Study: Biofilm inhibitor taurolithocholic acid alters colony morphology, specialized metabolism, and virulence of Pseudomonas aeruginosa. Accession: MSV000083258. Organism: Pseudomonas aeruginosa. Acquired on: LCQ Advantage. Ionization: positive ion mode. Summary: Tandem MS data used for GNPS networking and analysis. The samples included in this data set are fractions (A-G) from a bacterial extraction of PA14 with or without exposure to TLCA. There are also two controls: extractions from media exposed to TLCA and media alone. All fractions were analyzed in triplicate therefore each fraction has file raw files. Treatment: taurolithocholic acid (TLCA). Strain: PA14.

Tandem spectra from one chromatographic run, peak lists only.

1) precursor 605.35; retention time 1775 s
# major
493.13 549.21 594.96
# minor
306.42 354.05 362.65 410.06 417.76 418.63 425.69 437.08 482.81 595.95 605.18

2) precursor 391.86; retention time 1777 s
# major
148.88 166.62 260.42 278.65
# minor
111.20 112.50 149.98 167.74 255.46 258.31 259.57 277.67 279.54

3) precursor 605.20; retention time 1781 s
# major
492.97 549.12 594.94
# minor
361.83 362.60 369.79 409.99 415.12 417.72 418.49 425.34 436.93 482.73 605.12

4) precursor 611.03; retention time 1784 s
# major
354.83 355.78 371.53 611.05
# minor
266.77 284.92 285.75 294.83 299.66 387.42 467.97 499.07 592.32 593.17

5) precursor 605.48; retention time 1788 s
# major
493.15 549.26
# minor
353.95 362.45 369.79 410.07 418.10 418.81 425.67 437.13 482.91 594.94 596.02 605.16

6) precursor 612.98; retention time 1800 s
# major
305.75 350.16 416.85 549.16 609.04
# minor
240.68 373.12 395.42 497.82 509.93 552.62 574.87 594.12 594.99
